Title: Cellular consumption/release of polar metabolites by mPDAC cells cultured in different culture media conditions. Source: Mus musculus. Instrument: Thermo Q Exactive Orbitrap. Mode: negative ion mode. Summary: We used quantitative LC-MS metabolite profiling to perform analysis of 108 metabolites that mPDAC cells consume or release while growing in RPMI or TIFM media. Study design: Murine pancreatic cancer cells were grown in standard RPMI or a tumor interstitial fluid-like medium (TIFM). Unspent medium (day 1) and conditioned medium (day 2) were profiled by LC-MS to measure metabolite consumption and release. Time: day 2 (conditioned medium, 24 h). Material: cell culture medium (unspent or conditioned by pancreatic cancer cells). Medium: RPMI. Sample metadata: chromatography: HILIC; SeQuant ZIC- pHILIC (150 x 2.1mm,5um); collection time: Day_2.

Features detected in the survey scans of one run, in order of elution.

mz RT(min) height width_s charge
166.995 9.41 3.5e4 15 -
256.744 9.41 3.4e4 16 -
411.493 9.41 3.3e4 11 -
205.874 9.41 3.2e4 8 -
115.948 9.41 3.2e4 21 -
463.784 9.41 2.7e4 6 -
115.914 9.41 2.0e4 9 -
403.085 9.43 8.8e4 29 -
176.045 9.43 8.6e4 13 -
302.130 9.43 6.0e4 8 -
113.000 9.43 4.8e4 41 -
396.102 9.43 4.2e4 16 -
395.754 9.43 2.9e4 26 -
215.065 9.45 1.1e5 11 -
159.080 9.45 5.2e4 8 -
155.060 9.45 4.2e4 11 -
94.990 9.45 4.0e4 15 -
425.067 9.45 3.9e4 13 -
99.008 9.45 2.2e4 8 -
340.148 9.47 2.0e5 13 -
159.529 9.47 8.9e4 29 -
187.063 9.47 4.4e4 29 -
182.065 9.47 4.0e4 9 -
523.368 9.47 3.3e4 12 -
298.156 9.47 3.2e4 8 -
188.094 9.47 2.8e4 8 -
105.986 9.47 2.5e4 25 -
123.990 9.47 2.4e4 13 -
109.239 9.47 2.1e4 13 -
144.039 9.49 8.3e4 13 -
159.587 9.49 4.5e4 9 -
174.018 9.49 4.3e4 9 -
94.972 9.49 4.3e4 39 -
318.098 9.49 4.1e4 11 -
586.766 9.49 3.2e4 22 -
91.031 9.49 3.1e4 9 -
384.520 9.49 2.5e4 11 -
115.953 9.49 2.4e4 5 -
145.032 9.49 2.4e4 22 -
134.037 9.51 6.8e4 13 -
289.052 9.51 4.0e4 32 -
91.029 9.51 3.7e4 27 -
98.796 9.51 3.6e4 9 -
83.013 9.51 3.4e4 16 -
85.183 9.51 3.3e4 13 -
221.008 9.51 3.2e4 35 -
166.928 9.51 2.9e4 13 -
260.729 9.51 2.7e4 12 -
85.206 9.51 2.6e4 9 -
316.029 9.51 2.4e4 18 -
73.602 9.51 2.2e4 29 -
268.097 9.53 1.6e5 11 -
326.126 9.53 7.8e4 12 -
553.797 9.53 6.0e4 6 -
132.039 9.53 5.8e4 8 -
214.076 9.53 5.4e4 11 -
203.019 9.53 4.4e4 22 -
340.705 9.53 3.4e4 8 -
98.790 9.53 2.9e4 14 -
250.849 9.53 2.9e4 9 -
152.924 9.53 2.6e4 18 -
188.011 9.53 2.6e4 9 -
74.193 9.53 2.2e4 9 -
195.052 9.55 9.6e4 13 -
335.017 9.55 5.2e4 6 -
215.079 9.55 5.0e4 9 -
115.005 9.55 4.9e4 8 -
423.939 9.55 4.8e4 27 -
159.471 9.55 4.5e4 28 -
206.057 9.55 3.9e4 31 -
188.448 9.55 3.2e4 5 -
125.903 9.55 2.7e4 18 -
119.946 9.55 2.7e4 32 -
81.197 9.55 2.5e4 9 -
96.132 9.55 2.3e4 16 -
160.570 9.55 2.2e4 5 -
141.992 9.57 1.0e5 15 -
159.531 9.57 8.3e4 7 -
332.099 9.57 7.4e4 9 -
245.030 9.57 7.3e4 28 -
125.002 9.57 7.0e4 11 -
316.137 9.57 6.0e4 11 -
215.010 9.57 5.9e4 15 -
523.374 9.57 4.5e4 25 -
212.056 9.57 4.2e4 12 -
98.940 9.57 3.4e4 13 -
102.372 9.57 2.0e4 13 -
94.978 9.59 1.4e5 13 -
276.104 9.59 8.7e4 14 -
462.100 9.59 6.2e4 15 -
195.081 9.59 6.0e4 8 -
217.065 9.59 3.3e4 15 -
163.051 9.59 3.2e4 29 -
469.117 9.59 3.1e4 14 -
211.733 9.59 3.0e4 14 -
214.952 9.59 2.9e4 11 -
284.033 9.59 2.9e4 9 -
130.958 9.59 2.5e4 6 -
142.997 9.61 8.1e4 19 -
215.051 9.61 6.1e4 8 -
184.074 9.61 4.5e4 15 -
214.997 9.61 4.4e4 9 -
358.109 9.61 3.9e4 8 -
438.987 9.61 3.7e4 15 -
277.035 9.61 3.6e4 20 -
232.614 9.61 3.3e4 27 -
98.764 9.61 2.4e4 24 -
329.088 9.61 2.4e4 9 -
86.409 9.61 2.3e4 12 -
166.985 9.61 2.3e4 15 -
111.009 9.61 2.2e4 14 -
463.097 9.63 2.2e5 19 1
201.040 9.63 1.5e5 26 -
153.018 9.63 1.3e5 21 -
165.042 9.63 7.9e4 16 -
248.073 9.63 5.7e4 25 -
99.046 9.63 4.4e4 20 -
203.058 9.63 2.9e4 37 -
89.044 9.63 2.8e4 32 -
121.884 9.63 2.5e4 27 -
264.921 9.63 2.5e4 7 -
109.795 9.63 2.5e4 32 -
256.741 9.63 2.4e4 6 -
215.004 9.65 1.6e5 18 -
144.039 9.65 1.3e5 19 -
194.047 9.65 1.2e5 13 -
94.972 9.65 7.5e4 27 -
89.022 9.65 5.7e4 11 -
179.034 9.65 4.6e4 9 -
217.001 9.65 4.5e4 28 -
179.080 9.65 3.2e4 18 -
89.017 9.65 3.1e4 9 -
201.636 9.65 2.2e4 11 -
105.039 9.67 1.8e5 28 -
115.041 9.67 8.2e4 13 -
569.155 9.67 5.6e4 11 -
284.035 9.67 5.5e4 9 -
321.083 9.67 5.5e4 18 -
424.029 9.67 5.2e4 9 -
159.588 9.67 4.4e4 28 -
90.019 9.67 3.6e4 44 -
118.981 9.67 2.9e4 15 -
148.992 9.67 2.4e4 20 -
86.021 9.67 2.3e4 29 -
123.049 9.69 2.0e5 27 -
381.104 9.69 1.7e5 15 -
74.024 9.69 1.3e5 19 -
239.025 9.69 1.1e5 21 -
204.058 9.69 1.0e5 35 -
136.053 9.69 6.0e4 28 -
299.100 9.69 4.8e4 26 -
278.983 9.69 4.6e4 37 -
135.046 9.69 4.3e4 51 -
552.195 9.69 4.1e4 18 -
99.009 9.69 4.1e4 9 -
753.673 9.69 3.8e4 19 -
197.526 9.69 3.2e4 27 -
105.003 9.69 3.2e4 41 -
238.130 9.69 3.1e4 11 -
79.105 9.69 2.8e4 33 -
156.983 9.69 2.7e4 9 -
124.002 9.69 2.6e4 46 -
127.987 9.69 2.1e4 13 -
222.064 9.71 2.3e5 21 -
417.191 9.71 5.9e4 16 -
87.046 9.71 5.5e4 25 -
205.037 9.71 5.4e4 34 -
275.120 9.71 5.0e4 11 -
263.054 9.71 3.6e4 12 -
211.074 9.71 3.4e4 15 -
128.692 9.71 3.4e4 39 -
137.987 9.71 2.5e4 11 -
113.226 9.71 2.4e4 35 -
125.025 9.73 1.8e5 27 -
546.176 9.73 1.7e5 18 -
264.074 9.73 1.6e5 19 -
553.192 9.73 1.5e5 12 -
149.056 9.73 1.4e5 21 -
372.133 9.73 1.2e5 21 -
282.067 9.73 1.2e5 16 -
83.014 9.73 9.7e4 18 -
249.049 9.73 6.3e4 6 -
385.119 9.73 6.0e4 20 -
239.067 9.73 5.5e4 7 -
541.074 9.73 5.4e4 21 -
638.126 9.73 5.4e4 16 -
97.030 9.73 5.0e4 26 -
102.876 9.73 2.2e4 41 -
173.047 9.75 1.6e5 12 -
356.092 9.75 1.4e5 12 -
347.110 9.75 1.3e5 9 -
445.086 9.75 1.0e5 13 -
75.009 9.75 1.0e5 31 -
424.044 9.75 6.1e4 8 -
662.396 9.75 5.2e4 22 -
172.062 9.75 5.0e4 12 -
287.088 9.75 4.9e4 7 -
535.160 9.75 4.6e4 7 -
154.948 9.75 4.3e4 21 -
187.044 9.75 4.0e4 19 -
586.756 9.75 3.7e4 18 -
173.959 9.75 3.5e4 29 -
188.462 9.75 3.3e4 8 -
245.160 9.75 3.2e4 26 -
444.089 9.75 3.1e4 6 -
237.872 9.75 2.8e4 31 -
95.986 9.75 2.5e4 15 -
88.793 9.75 2.4e4 13 -
264.925 9.75 2.4e4 7 -
72.391 9.75 2.3e4 20 -
80.141 9.75 2.2e4 11 -
181.062 9.77 1.3e5 31 -
225.063 9.77 7.5e4 29 -
73.030 9.77 6.3e4 21 -
115.004 9.77 5.7e4 7 -
335.046 9.77 4.6e4 7 -
865.169 9.77 4.5e4 12 -
403.106 9.77 4.2e4 9 -
301.904 9.77 3.3e4 20 -
287.173 9.77 3.3e4 7 -
224.286 9.77 3.2e4 7 -
74.196 9.77 3.2e4 21 -
216.294 9.77 3.1e4 15 -
99.009 9.77 2.9e4 22 -
74.194 9.77 2.1e4 31 -
145.057 9.79 2.2e5 6 -
335.097 9.79 6.5e4 8 -
227.067 9.79 6.0e4 8 -
350.361 9.79 4.3e4 25 -
203.022 9.79 4.2e4 12 -
469.733 9.79 4.0e4 26 -
257.035 9.79 4.0e4 37 -
271.321 9.79 3.8e4 22 -
271.384 9.79 3.5e4 8 -
107.036 9.79 2.7e4 25 -
157.052 9.79 2.7e4 20 -
85.175 9.79 2.5e4 19 -
130.846 9.79 2.5e4 21 -
115.952 9.79 2.3e4 11 -
318.132 9.81 1.3e5 9 -
638.110 9.81 6.8e4 18 -
555.159 9.81 6.3e4 7 -
336.165 9.81 5.9e4 12 -
329.141 9.81 5.3e4 8 -
865.188 9.81 4.5e4 27 -
199.002 9.81 4.1e4 31 -
264.921 9.81 2.7e4 27 -
152.012 9.81 2.5e4 6 -
167.045 9.83 2.2e5 16 -
159.532 9.83 9.3e4 6 -
481.167 9.83 6.0e4 7 -
181.040 9.83 5.8e4 11 -
229.046 9.83 5.4e4 16 -
175.063 9.83 5.3e4 32 -
80.966 9.83 4.5e4 37 -
468.133 9.83 4.3e4 5 -
109.041 9.83 4.3e4 15 -
248.417 9.83 3.9e4 5 -
92.471 9.83 3.5e4 35 -
116.026 9.83 2.4e4 35 -
149.076 9.85 2.3e5 12 -
132.069 9.85 1.8e5 12 -
296.150 9.85 1.1e5 11 -
123.903 9.85 1.1e5 148 -
300.081 9.85 6.3e4 12 -
121.030 9.85 6.3e4 15 -
423.933 9.85 3.9e4 22 -
464.048 9.85 3.3e4 18 -
143.072 9.85 3.3e4 21 -
662.408 9.85 3.3e4 7 -
144.137 9.85 3.2e4 22 -
260.695 9.85 2.9e4 14 -
250.849 9.85 2.8e4 15 -
98.782 9.85 2.7e4 13 -
97.521 9.85 2.4e4 21 -
115.939 9.85 2.3e4 12 -
146.060 9.86 2.2e5 12 -
683.180 9.86 1.8e5 13 -
127.007 9.86 1.7e5 5 -
463.116 9.86 7.3e4 8 -
175.026 9.86 5.0e4 11 -
152.084 9.86 4.2e4 11 -
667.902 9.86 3.9e4 19 -
324.153 9.86 3.0e4 21 -
166.978 9.86 3.0e4 9 -
682.176 9.86 3.0e4 7 -
188.445 9.86 3.0e4 7 -
206.076 9.86 2.5e4 13 -
360.116 9.86 2.5e4 8 -
119.987 9.86 2.4e4 11 -
586.769 9.86 2.3e4 21 -
102.372 9.86 2.0e4 14 -
78.090 9.86 1.9e4 6 -
145.069 9.88 2.2e5 13 -
145.068 9.88 1.8e5 13 -
293.101 9.88 1.4e5 13 -
178.073 9.88 1.2e5 20 -
127.062 9.88 1.2e5 18 -
115.004 9.88 1.1e5 12 -
313.097 9.88 1.1e5 19 -
278.099 9.88 1.0e5 13 -
145.047 9.88 7.3e4 12 -
96.972 9.88 6.3e4 7 -
495.127 9.88 4.7e4 11 -
167.255 9.88 4.5e4 8 -
411.051 9.88 4.3e4 15 -
159.589 9.88 4.0e4 21 -
306.073 9.88 3.7e4 20 -
115.936 9.88 2.8e4 22 -
155.717 9.88 2.5e4 24 -
162.539 9.88 2.1e4 12 -
79.958 9.90 1.5e5 9 -
445.065 9.90 7.2e4 12 -
126.015 9.90 6.2e4 15 -
151.077 9.90 6.0e4 14 -
201.073 9.90 6.0e4 11 -
119.018 9.90 5.6e4 9 -
145.082 9.90 5.3e4 14 -
279.009 9.90 5.0e4 17 -
289.066 9.90 4.6e4 14 -
555.108 9.90 4.0e4 12 -
128.016 9.90 3.8e4 15 -
127.021 9.90 3.7e4 19 -
85.241 9.90 3.2e4 6 -
157.125 9.90 2.8e4 26 -
126.975 9.90 2.6e4 14 -
275.078 9.90 2.5e4 7 -
85.172 9.90 2.1e4 15 -
85.251 9.90 2.0e4 19 -
81.046 9.90 2.0e4 24 -
81.553 9.90 1.9e4 9 -
129.016 9.92 1.6e5 18 -
127.016 9.92 1.6e5 12 -
191.058 9.92 8.0e4 13 -
257.027 9.92 6.8e4 12 -
166.024 9.92 4.2e4 18 -
128.004 9.92 3.6e4 12 -
256.238 9.92 3.1e4 26 -
209.125 9.92 2.6e4 8 -
753.656 9.92 2.5e4 15 -
106.492 9.92 2.5e4 5 -
276.010 9.92 2.5e4 14 -
115.941 9.92 2.4e4 8 -
405.033 9.94 7.6e4 12 -
385.055 9.94 4.0e4 20 -
112.132 9.94 2.6e4 7 -
292.987 9.94 2.6e4 9 -
423.942 9.94 2.4e4 13 -
436.952 9.94 2.2e4 13 -
126.009 9.96 2.0e5 17 -
94.978 9.96 1.2e5 12 -
277.117 9.96 8.4e4 9 -
511.070 9.96 8.0e4 8 -
533.052 9.96 6.6e4 13 -
267.093 9.96 4.6e4 19 -
94.991 9.96 4.3e4 27 -
124.041 9.96 4.0e4 73 -
159.068 9.96 2.6e4 24 -
427.015 9.98 1.0e5 13 -
421.120 9.98 4.3e4 11 -
176.058 9.98 4.2e4 17 -
383.050 9.98 3.5e4 6 -
254.028 9.98 2.5e4 9 -
360.118 9.98 2.1e4 7 -
114.020 10.00 2.2e5 13 -
79.958 10.00 1.7e5 7 -
394.110 10.00 1.1e5 12 -
167.005 10.00 8.7e4 19 -
315.125 10.00 6.3e4 15 -
95.026 10.00 4.8e4 8 -
555.034 10.00 4.5e4 14 -
489.029 10.00 4.4e4 12 -
117.050 10.00 4.1e4 9 -
104.055 10.00 3.3e4 14 -
553.841 10.00 3.2e4 7 -
639.090 10.00 2.7e4 6 -
753.674 10.00 2.7e4 8 -
302.983 10.00 2.3e4 13 -
271.386 10.00 2.2e4 7 -
159.472 10.00 2.2e4 12 -
100.041 10.02 1.6e5 44 -
259.066 10.02 1.4e5 9 -
317.132 10.02 6.3e4 14 -
127.027 10.02 4.1e4 14 -
98.025 10.02 4.0e4 65 -
180.118 10.02 3.7e4 12 -
431.050 10.02 3.5e4 12 -
127.031 10.02 3.2e4 14 -
140.073 10.02 3.1e4 70 -
154.088 10.02 2.8e4 8 -
422.964 10.02 2.8e4 11 -
866.363 10.02 2.8e4 9 2
185.966 10.02 2.7e4 23 -
86.025 10.02 2.6e4 28 -
134.057 10.02 2.0e4 7 -
159.523 10.02 1.9e4 15 -
281.049 10.04 1.1e5 12 -
132.044 10.04 7.4e4 12 -
210.995 10.04 4.1e4 13 -
99.046 10.04 2.1e4 17 -
